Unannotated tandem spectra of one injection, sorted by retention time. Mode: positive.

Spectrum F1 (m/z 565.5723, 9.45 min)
strong (>30%): 281.2941 282.2794 299.3071 310.3119 327.3381 565.5714
medium (5-30%): 283.2831 300.3114 309.3266 311.3154 328.3427
weak (<5%): 330.3719 547.5579 560.3707

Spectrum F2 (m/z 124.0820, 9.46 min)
strong (>30%): 124.0809
medium (5-30%): 106.0634
weak (<5%): 105.0620

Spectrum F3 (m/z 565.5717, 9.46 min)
strong (>30%): 281.2948 282.2802 299.3078 310.3127 327.3382 565.5704
medium (5-30%): 283.2819 300.3104 309.3290 311.3160 328.3433
weak (<5%): 284.2895 312.3203 547.5529

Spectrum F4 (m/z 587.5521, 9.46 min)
strong (>30%): 587.5521
weak (<5%): 80.9380 141.0154 190.9007 254.0373 332.9015 368.9611 411.2276 415.2824 416.2827 420.1952 459.2436 545.4680 569.3394

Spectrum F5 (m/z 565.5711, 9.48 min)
strong (>30%): 281.2960 282.2805 299.3068 309.3287 310.3130 327.3386 565.5703
medium (5-30%): 283.2833 300.3101 311.3163 328.3438
weak (<5%): 284.2819 301.3113 547.5624

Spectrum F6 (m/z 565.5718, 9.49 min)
strong (>30%): 281.2952 282.2798 299.3068 309.3278 310.3123 327.3395 565.5718
medium (5-30%): 283.2834 300.3102 311.3160 328.3427
weak (<5%): 284.2906 312.3195 547.5616

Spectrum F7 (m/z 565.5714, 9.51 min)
strong (>30%): 282.2804 299.3068 310.3129 327.3384 565.5718
medium (5-30%): 281.2965 283.2832 300.3114 309.3292 311.3164 328.3430
weak (<5%): 284.2878 312.3109 547.5625

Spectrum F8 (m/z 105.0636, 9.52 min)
strong (>30%): 105.0633
medium (5-30%): 79.0583 103.0486

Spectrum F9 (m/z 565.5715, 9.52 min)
strong (>30%): 282.2807 299.3061 310.3122 327.3380 565.5718
medium (5-30%): 281.2950 283.2849 300.3090 309.3279 311.3140 328.3437
weak (<5%): 284.2861 312.3141 547.5562

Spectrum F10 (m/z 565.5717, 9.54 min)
strong (>30%): 281.2957 282.2805 299.3072 310.3123 327.3382 565.5724
medium (5-30%): 283.2833 300.3096 309.3275 311.3152 328.3429
weak (<5%): 299.2562 301.3130 547.5657

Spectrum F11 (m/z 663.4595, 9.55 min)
strong (>30%): 327.0813 383.1406 439.2046 495.2695 551.3337 607.3965 608.3976 663.4571
medium (5-30%): 251.0458 328.0803 384.1545 440.2106 496.2736 552.3309

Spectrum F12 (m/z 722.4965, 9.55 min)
strong (>30%): 495.2690 663.4602 664.4659 685.4407
medium (5-30%): 251.0519 327.0807 383.1394 439.2081 440.2067 496.2740 551.3264 607.3983 665.4647 686.4468

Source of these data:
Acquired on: maXis
Method: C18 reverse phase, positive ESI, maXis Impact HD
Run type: blank
Title: HMP cultures full set
MassIVE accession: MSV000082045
